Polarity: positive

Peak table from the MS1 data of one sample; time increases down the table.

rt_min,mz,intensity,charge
11.07,285.935,7.1e0,-
11.09,101.970,3.3e1,-
11.09,141.992,1.8e1,-
11.09,103.967,9.1e0,-
11.09,295.908,8.1e0,-
11.09,287.864,5.1e0,-
11.09,211.942,4.1e0,-
11.10,149.943,2.1e1,-
11.10,112.525,9.1e0,-
11.14,149.028,4.1e0,-
11.15,181.938,1.5e1,-
11.15,244.901,1.0e1,-
11.15,252.875,9.1e0,-
11.15,109.520,5.1e0,-
11.17,186.933,1.3e1,-
11.17,106.914,4.1e0,-
11.19,187.939,2.5e1,-
11.19,112.966,1.3e1,-
11.19,116.979,1.1e1,-
11.19,313.921,9.1e0,-
11.19,113.020,7.1e0,-
11.19,183.940,7.0e0,-
11.19,100.335,5.2e0,-
11.19,121.965,5.1e0,-
11.19,100.096,4.1e0,-
11.21,154.976,2.2e1,-
11.21,119.967,1.2e1,-
11.21,135.932,3.0e0,-
11.22,140.960,2.3e1,-
11.22,143.001,1.7e1,-
11.22,133.940,8.1e0,-
11.24,135.980,1.4e1,-
11.24,293.900,1.3e1,-
11.24,250.875,9.1e0,-
11.24,161.978,7.1e0,-
11.24,100.222,4.9e0,-
11.26,128.034,5.1e0,-
11.26,146.993,3.0e0,-
11.27,116.969,1.3e1,-
11.27,109.517,5.1e0,-
11.29,112.969,1.2e1,-
11.31,297.106,1.6e1,-
11.31,189.937,9.1e0,-
11.31,242.900,6.1e0,-
11.31,108.914,5.1e0,-
11.32,187.934,2.2e1,-
11.34,109.978,1.0e1,-
11.34,257.875,4.7e0,-
11.36,149.033,1.1e1,-
11.36,102.013,6.1e0,-
11.36,187.988,6.1e0,-
11.36,176.979,5.1e0,-
11.36,285.860,5.1e0,-
11.38,125.970,1.6e1,-
11.43,155.980,1.0e1,-
11.43,179.080,6.1e0,-
11.44,260.910,6.1e0,-
11.44,174.973,6.1e0,-
11.46,137.973,3.1e1,-
11.46,106.911,6.1e0,-
11.48,185.935,2.0e1,-
11.48,184.939,1.5e1,-
11.48,118.965,1.3e1,-
11.48,108.970,1.1e1,-
11.48,116.964,6.3e0,-
11.51,135.977,1.9e1,-
11.51,183.935,1.4e1,-
11.51,161.979,9.1e0,-
11.51,211.441,6.1e0,-
11.53,245.893,1.5e1,-
11.55,101.079,1.5e1,-
11.56,140.965,2.5e1,-
11.56,154.979,1.9e1,-
11.56,109.975,9.6e0,-
11.56,112.526,9.1e0,-
11.58,291.903,1.4e1,-
11.58,181.935,1.2e1,-
11.63,391.309,1.0e1,-
11.63,161.974,5.1e0,-
11.65,102.015,9.1e0,-
11.66,143.002,1.6e1,-
11.66,156.999,1.3e1,-
11.66,313.927,1.1e1,-
11.68,101.017,3.3e1,-
11.68,142.998,2.2e1,-
11.70,116.977,1.3e1,-
11.70,128.966,6.1e0,-
11.72,108.915,7.1e0,-
11.72,418.339,5.7e0,-
11.73,135.981,2.0e1,-
11.73,124.971,8.5e0,-
11.73,109.519,8.1e0,-
11.73,246.890,5.1e0,-
11.75,109.978,1.2e1,-
11.77,181.940,1.6e1,-
11.77,153.965,6.1e0,-
11.78,304.865,5.8e0,-
11.80,113.021,9.1e0,-
11.80,149.032,7.1e0,-
11.80,131.983,6.1e0,-
11.82,295.904,1.0e1,-
11.83,243.902,3.0e1,-
11.83,147.941,1.8e1,-
11.83,100.963,1.6e1,-
11.83,250.878,1.5e1,-
11.83,224.003,1.2e1,-
11.85,114.968,1.7e1,-
11.85,252.877,1.3e1,-
11.87,137.977,2.2e1,-
11.87,313.921,1.4e1,-
11.87,119.965,1.3e1,-
11.89,153.137,1.0e1,-
11.89,171.158,8.1e0,-
11.90,181.937,1.7e1,-
11.90,112.972,1.2e1,-
11.92,291.910,9.1e0,-
11.92,144.993,7.1e0,-
11.94,110.983,1.0e1,-
11.95,245.902,1.6e1,-
11.97,391.314,1.4e1,-
11.97,298.113,5.0e0,-
11.97,100.072,3.0e0,-
11.99,154.975,2.0e1,-
11.99,616.496,1.6e1,-
11.99,106.915,6.1e0,-
12.00,111.527,1.6e1,-
12.00,125.975,1.2e1,-
12.00,179.001,8.1e0,-
12.02,158.973,2.9e1,1
12.02,184.940,1.5e1,-
12.04,135.980,1.8e1,-
12.04,313.930,8.1e0,-
12.06,291.907,1.7e1,-
12.06,529.446,1.5e1,-
12.07,484.412,3.2e1,-
12.09,141.969,3.4e1,-
12.09,140.961,2.1e1,-
12.09,396.355,1.6e1,-
12.09,284.925,1.1e1,-
12.09,109.976,6.1e0,-
12.09,108.915,4.3e0,-
12.11,440.386,2.6e1,-
12.11,352.329,9.1e0,-
12.12,182.973,2.6e1,-
12.12,154.977,2.0e1,-
12.12,114.964,9.3e0,-
12.12,102.015,7.8e0,-
12.12,100.178,4.1e0,-
12.14,250.880,1.7e1,-
12.14,297.103,1.4e1,-
12.14,157.002,9.1e0,-
12.14,295.902,6.1e0,-
12.16,250.874,1.3e1,-
12.16,335.299,1.2e1,-
12.16,100.435,9.1e0,-
12.16,133.943,6.1e0,-
12.17,245.898,1.7e1,-
12.19,102.971,4.1e0,-
12.21,184.934,1.6e1,-
12.21,100.982,1.0e1,-
12.23,111.526,1.7e1,-
12.23,149.037,8.5e0,-
12.23,153.135,8.1e0,-
12.24,283.876,7.1e0,-
12.26,108.521,1.2e1,-
12.26,187.994,9.1e0,-
12.26,440.386,9.1e0,-
12.26,161.983,7.1e0,-
12.26,223.080,6.1e0,-
12.28,101.078,2.4e1,-
12.29,158.975,2.6e1,-
12.29,156.997,9.9e0,-
12.29,179.080,6.1e0,-
12.31,186.989,3.0e1,-
12.31,154.971,1.1e1,-
12.31,112.972,7.1e0,-
12.33,141.968,3.4e1,-
12.33,128.039,9.1e0,-
12.33,100.154,7.3e0,-
12.33,126.976,7.1e0,-
12.33,528.442,6.1e0,-
12.33,103.015,3.0e0,-
12.34,243.899,3.0e1,-
12.34,182.972,2.3e1,-
12.34,281.067,8.1e0,-
12.34,124.969,7.6e0,-
12.38,358.391,8.1e0,-
12.38,102.099,6.1e0,-
12.38,174.974,6.1e0,-
12.40,245.898,2.2e1,-
12.41,158.972,2.2e1,-
12.41,154.976,1.4e1,-
12.41,113.023,1.1e1,-
12.41,184.934,1.0e1,-
12.43,137.972,2.3e1,-
12.43,187.939,2.0e1,-
12.43,143.000,1.9e1,-
12.43,114.979,1.0e1,-
12.43,118.966,9.1e0,-
12.45,100.967,2.0e1,-
12.45,252.871,1.1e1,-
12.45,109.522,6.1e0,-
12.45,128.963,5.9e0,-
12.46,100.062,7.1e0,-
12.48,112.521,1.1e1,-
12.48,100.425,7.6e0,-
12.50,141.998,1.8e1,-
12.50,181.942,9.1e0,-
12.50,126.980,5.1e0,-
12.50,441.790,3.0e0,-
12.51,103.970,7.1e0,-
12.51,255.245,6.1e0,-
12.53,182.976,2.7e1,-
12.53,284.919,9.1e0,-
12.53,600.519,7.1e0,-
12.55,243.900,3.4e1,-
12.55,144.968,7.1e0,-
12.55,179.078,6.1e0,-
12.55,102.133,4.1e0,-
12.57,108.970,6.1e0,-
12.57,282.231,5.1e0,-
12.62,371.118,3.0e1,-
12.62,102.512,1.8e1,-
12.62,111.526,1.5e1,-
12.62,100.964,1.5e1,-
12.62,313.930,1.0e1,-
12.62,112.524,1.0e1,-
12.62,125.977,7.4e0,-
12.62,328.865,5.1e0,-
12.63,223.075,1.3e1,-
12.63,103.971,8.1e0,-
12.63,100.239,4.1e0,-
12.63,121.970,3.0e0,-
12.65,276.068,1.9e1,-
12.65,106.916,1.0e1,-
12.65,186.002,7.1e0,-
12.65,258.901,4.1e0,-
12.67,140.963,2.1e1,-
12.67,153.968,1.2e1,-
12.67,181.936,1.1e1,-
12.67,185.931,1.1e1,-
12.68,291.902,1.4e1,-
12.70,158.970,1.9e1,-
12.70,119.963,1.2e1,-
12.70,244.897,9.1e0,-
12.70,109.519,6.1e0,-
12.70,102.101,5.1e0,-
12.72,281.073,1.3e1,-
12.72,267.286,4.1e0,-
12.74,245.897,1.5e1,-
12.74,128.037,1.0e1,-
12.74,246.896,4.1e0,-
12.75,336.283,2.8e1,-
12.75,429.260,2.6e1,-
12.75,135.978,2.0e1,-
12.75,241.899,1.6e1,-
12.75,309.222,1.4e1,-
12.75,252.098,8.1e0,-
12.75,126.970,4.1e0,-
12.77,100.416,4.1e0,-
12.79,242.974,2.9e1,-
12.79,261.235,2.3e1,-
12.79,505.193,1.8e1,-
12.79,187.936,1.7e1,-
12.79,504.197,1.3e1,-
12.79,112.974,8.1e0,-
12.79,102.019,6.1e0,-
12.80,125.974,9.1e0,-
12.80,338.361,5.1e0,-
12.84,242.972,3.0e1,-
12.84,142.999,2.0e1,-
12.84,424.390,7.1e0,-
12.85,181.937,1.3e1,-
12.87,100.276,3.0e0,-
12.89,157.003,1.1e1,-
12.89,154.979,9.9e0,-
12.89,153.967,8.1e0,-
12.89,244.898,7.1e0,-
12.89,153.136,7.1e0,-
12.89,161.978,5.7e0,-
12.92,158.973,1.9e1,-
12.92,241.905,1.3e1,-
12.92,223.079,1.0e1,-
12.92,109.977,6.1e0,-
12.94,108.521,1.3e1,-
12.94,102.101,8.1e0,-
12.96,111.525,1.2e1,-
12.96,128.967,1.0e1,-
12.96,112.970,8.1e0,-
12.97,186.989,3.0e1,-
12.97,250.879,1.9e1,-
12.97,135.980,1.7e1,-
13.01,185.934,1.5e1,-
13.01,224.000,1.0e1,-
13.01,153.971,1.0e1,-
13.01,183.978,8.3e0,-
13.01,124.972,6.9e0,-
13.01,103.971,6.1e0,-
13.01,125.969,6.1e0,-
13.02,100.962,1.4e1,-
13.04,108.521,1.1e1,-
13.04,293.901,1.0e1,-
13.04,133.940,7.2e0,-
13.04,109.522,5.1e0,-
13.06,147.948,2.3e1,-
13.06,245.892,1.6e1,-
13.06,228.240,1.5e1,-
13.06,154.975,1.1e1,-
13.06,113.021,5.4e0,-
13.08,140.958,1.2e1,-
13.08,103.966,7.1e0,-
13.08,179.088,5.1e0,-
13.09,137.973,1.9e1,-
13.09,241.902,1.5e1,-
13.09,297.096,1.5e1,-
13.09,184.936,9.1e0,-
13.09,171.165,5.1e0,-
13.11,634.490,1.1e1,-
13.11,133.940,7.2e0,-
13.11,128.961,5.1e0,-
13.13,135.935,5.1e0,-
13.14,634.502,1.3e1,-
13.14,252.876,1.2e1,-
13.16,614.526,1.1e1,-
13.16,429.265,8.1e0,-
13.18,546.433,1.3e1,-
13.18,556.475,4.1e0,-
13.19,391.310,1.4e1,-
13.21,142.999,1.7e1,-
13.21,114.964,1.3e1,-
13.21,176.963,4.2e0,-
13.23,281.070,1.0e1,-
13.23,502.396,6.1e0,-
13.25,528.435,6.1e0,-
13.26,119.968,1.1e1,-
13.26,188.989,7.8e0,-
13.28,141.971,3.2e1,-
13.28,295.901,8.1e0,-
13.30,111.526,2.1e1,-
13.30,103.975,1.1e1,-
13.30,102.017,7.1e0,-
13.31,149.945,1.6e1,-
13.31,702.586,1.5e1,-
13.31,641.515,3.0e0,-
13.33,141.966,2.7e1,-
13.33,137.977,1.2e1,-
13.33,658.546,9.1e0,-
13.35,245.893,1.9e1,-
13.35,614.509,1.0e1,-
13.35,215.900,7.1e0,-
13.36,103.965,8.1e0,-
13.38,291.911,1.1e1,-
13.40,108.522,1.3e1,-
13.40,113.022,1.1e1,-
13.40,179.083,6.1e0,-
13.40,183.929,4.1e0,-
13.42,100.967,1.8e1,-
13.42,158.969,1.2e1,-
13.42,101.105,1.1e1,-
13.42,242.900,5.1e0,-
13.42,221.096,5.1e0,-
13.45,187.940,1.4e1,-
13.45,250.882,1.2e1,-
13.45,281.062,8.1e0,-
13.45,181.936,7.1e0,-
13.45,298.106,6.1e0,-
13.47,186.994,2.5e1,-
13.50,111.125,1.5e1,-
13.50,157.002,1.4e1,-
13.50,614.519,1.3e1,-
13.50,452.424,6.1e0,-
13.52,141.970,2.7e1,-
13.52,282.297,1.7e1,-
13.52,143.003,1.6e1,-
13.52,297.096,1.4e1,-
13.52,184.936,1.3e1,-
13.52,124.967,4.1e0,-
13.53,250.876,1.3e1,-
13.53,313.927,9.1e0,-
13.53,512.447,3.0e0,-
13.55,149.034,1.0e1,-
13.55,102.967,6.1e0,-
13.57,366.346,7.1e0,-
13.57,189.942,5.1e0,-
13.59,186.989,2.4e1,-
13.59,526.456,1.4e1,-
13.59,283.283,9.1e0,-
13.59,135.943,8.1e0,-
13.59,396.358,5.1e0,-
13.60,102.513,1.5e1,-
13.60,295.900,7.1e0,-
13.62,101.078,2.9e1,-
13.62,702.568,1.9e1,-
13.62,245.898,1.8e1,-
13.62,149.942,1.5e1,-
13.62,834.676,1.0e1,-
13.62,201.988,6.1e0,-
13.64,113.971,2.6e1,-
13.64,284.937,7.1e0,-
13.64,189.936,7.1e0,-
